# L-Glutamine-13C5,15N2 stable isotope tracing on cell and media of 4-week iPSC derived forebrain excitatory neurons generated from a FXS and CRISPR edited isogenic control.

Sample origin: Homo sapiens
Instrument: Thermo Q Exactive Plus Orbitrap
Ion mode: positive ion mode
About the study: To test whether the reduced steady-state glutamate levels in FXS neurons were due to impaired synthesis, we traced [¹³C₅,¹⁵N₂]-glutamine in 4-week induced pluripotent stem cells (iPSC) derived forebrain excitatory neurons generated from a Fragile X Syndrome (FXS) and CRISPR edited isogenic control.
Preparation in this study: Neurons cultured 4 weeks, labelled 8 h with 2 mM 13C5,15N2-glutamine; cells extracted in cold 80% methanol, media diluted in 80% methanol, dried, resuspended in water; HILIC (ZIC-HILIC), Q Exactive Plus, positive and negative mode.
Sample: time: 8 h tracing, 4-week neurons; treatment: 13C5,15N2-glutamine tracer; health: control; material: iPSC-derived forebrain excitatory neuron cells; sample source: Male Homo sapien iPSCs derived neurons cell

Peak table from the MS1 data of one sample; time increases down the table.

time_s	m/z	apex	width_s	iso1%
801	222.149	4.3e4	13	-
801	135.117	4.1e4	23	-
801	206.190	3.4e4	17	-
802	127.098	7.7e4	40	-
802	167.154	5.4e4	123	-
802	389.345	5.0e4	23	-
802	209.075	4.8e4	13	-
804	110.072	4.0e5	6	-
804	82.014	8.2e4	223	-
804	600.284	4.6e4	14	-
804	117.091	4.3e4	9	-
804	209.165	4.1e4	36	-
804	174.088	4.1e4	10	-
805	113.091	8.7e4	27	-
807	139.018	7.0e5	9	-
808	104.071	4.5e5	6	-
808	75.058	5.1e4	53	-
808	89.073	5.1e4	10	-
808	214.099	5.1e4	17	-
808	142.142	4.2e4	13	-
808	83.050	4.0e4	9	-
808	429.279	4.0e4	10	-
808	280.169	4.0e4	9	-
808	112.059	3.9e4	16	-
808	331.148	3.6e4	23	-
809	195.138	5.7e4	30	-
809	98.080	4.4e4	12	-
809	232.118	4.3e4	35	-
809	105.070	4.1e4	35	-
809	123.007	3.6e4	6	-
811	340.268	5.1e4	53	-
811	309.227	5.0e4	56	-
812	291.640	5.0e4	32	-
812	165.077	3.9e4	20	-
812	88.074	3.8e4	13	-
812	235.181	3.6e4	26	-
814	316.140	5.8e4	22	-
814	241.180	4.3e4	19	-
814	129.074	3.2e4	13	-
815	121.076	4.3e4	17	-
815	150.066	4.2e4	13	-
815	135.117	4.1e4	23	-
817	184.920	5.3e4	9	-
817	215.158	4.7e4	51	-
817	174.149	4.3e4	9	-
817	211.097	4.0e4	33	-
817	150.078	3.9e4	9	-
817	142.061	3.9e4	10	-
818	178.036	4.8e4	23	-
818	192.175	3.9e4	19	-
820	139.018	7.0e5	14	6
820	214.217	4.1e4	14	-
820	112.040	4.0e4	9	-
820	182.118	3.7e4	16	-
823	94.046	7.9e4	97	-
823	162.113	5.3e4	20	-
823	238.180	5.0e4	84	-
823	123.081	4.5e4	43	-
823	311.269	4.1e4	9	-
823	133.086	3.9e4	14	-
824	128.082	2.6e5	72	-
824	190.144	3.3e4	25	-
825	203.956	8.6e4	179	-
825	221.017	5.0e4	29	-
825	135.067	4.9e4	65	-
825	272.186	4.1e4	42	-
825	195.138	4.1e4	25	-
825	212.106	3.9e4	68	-
827	118.087	8.2e5	10	-
827	122.007	3.0e5	187	-
827	226.180	5.7e4	9	-
827	200.128	5.5e4	35	-
827	172.112	5.1e4	110	-
827	212.033	5.0e4	56	-
827	129.055	4.9e4	64	-
827	186.124	4.6e4	98	-
827	316.140	4.5e4	17	-
827	187.945	4.3e4	42	-
827	164.921	4.0e4	26	-
827	126.076	3.8e4	35	-
828	163.033	9.8e4	169	-
828	161.999	6.5e4	64	-
828	286.958	5.6e4	35	-
828	107.071	5.0e4	56	-
828	181.122	4.7e4	23	-
828	164.107	4.6e4	91	-
828	161.092	4.6e4	26	-
828	197.092	3.3e4	10	-
830	139.018	7.8e5	48	-
830	268.177	8.1e4	191	-
830	74.095	7.0e4	20	-
830	112.062	4.9e4	13	-
830	429.278	4.8e4	36	-
830	120.102	4.7e4	80	-
830	87.045	4.7e4	49	-
830	214.144	4.1e4	23	-
830	168.069	3.5e4	12	-
831	203.007	8.3e4	88	-
831	186.149	5.5e4	72	-
831	181.108	4.1e4	35	-
833	139.098	5.9e4	95	-
833	188.092	4.7e4	9	-
833	165.114	3.9e4	17	-
833	174.149	3.8e4	19	-
834	223.955	5.8e4	132	-
834	122.970	4.1e4	55	-
834	398.265	4.1e4	16	-
834	217.191	3.4e4	12	-
836	137.984	1.7e5	181	-
836	326.280	5.2e4	19	-
836	279.101	4.8e4	64	-
836	314.269	4.2e4	26	-
836	140.959	3.7e4	25	-
836	203.184	3.5e4	10	-
837	118.087	8.3e5	36	-
837	87.100	4.8e4	20	-
837	218.955	4.7e4	62	-
837	83.050	4.7e4	22	-
837	111.044	4.4e4	39	-
837	209.190	3.9e4	7	-
837	96.064	3.8e4	9	-
837	232.170	3.3e4	12	-
838	221.023	6.7e4	146	-
838	149.096	4.2e4	32	-
838	141.077	3.7e4	33	-
840	246.134	5.0e4	19	-
840	137.065	4.6e4	74	-
840	182.118	4.4e4	62	-
840	173.137	3.4e4	23	-
841	191.077	5.0e4	9	-
841	235.180	4.7e4	42	-
843	145.108	2.1e5	23	-
843	214.099	5.2e4	17	-
843	140.021	4.7e4	17	-
843	313.176	4.6e4	46	-
843	252.158	3.8e4	16	-
843	331.147	3.8e4	12	-
843	157.080	3.1e4	10	-
844	95.061	4.8e5	93	-
844	178.098	6.1e4	25	-
844	209.165	4.9e4	26	-
844	214.144	4.2e4	13	-
844	142.061	4.2e4	14	-
844	141.091	3.9e4	17	-
844	121.101	3.5e4	14	-
846	150.103	6.7e4	132	-
846	133.076	5.1e4	52	-
846	234.149	3.3e4	17	-
846	142.142	2.9e4	17	-
847	150.066	5.0e4	39	-
847	124.004	4.4e4	36	-
847	177.113	4.2e4	13	-
847	172.146	4.2e4	16	-
847	133.086	3.6e4	12	-
847	311.269	3.6e4	14	-
847	147.068	3.3e4	14	-
849	195.975	9.4e4	145	-
849	196.126	3.3e4	10	-
850	115.076	5.1e4	25	-
850	251.174	4.9e4	33	-
850	96.064	4.5e4	13	-
850	114.105	4.4e4	14	-
851	96.958	5.4e4	75	-
851	181.122	4.6e4	26	-
851	171.157	3.4e4	14	-
853	185.117	5.2e4	25	-
853	218.896	4.3e4	30	-
853	201.973	4.2e4	45	-
853	87.045	4.1e4	13	-
853	132.150	3.1e4	13	-
854	85.040	5.1e4	40	-
854	273.142	4.1e4	48	-
856	208.170	5.8e4	62	-
856	198.128	4.0e4	20	-
856	164.921	3.9e4	16	-
856	112.059	3.7e4	14	-
856	213.149	3.4e4	19	-
856	475.957	3.1e4	16	-
856	199.042	3.1e4	13	-
857	181.031	1.3e5	145	-
857	529.235	6.3e4	26	-
857	241.180	5.1e4	42	-
857	140.021	4.7e4	23	-
857	176.092	4.0e4	17	-
857	71.069	3.6e4	12	-
859	185.165	5.3e4	132	-
859	186.912	5.2e4	40	-
859	117.091	4.4e4	52	-
860	291.640	7.5e4	10	-
862	367.182	1.9e5	62	-
862	280.984	6.9e4	161	-
862	185.129	4.9e4	46	-
862	260.072	4.7e4	19	-
862	122.060	3.6e4	25	-
863	279.102	5.8e4	42	-
863	98.080	4.9e4	40	-
863	105.070	4.4e4	45	-
864	219.989	8.7e4	162	-
864	244.934	4.9e4	32	-
864	161.092	4.7e4	51	-
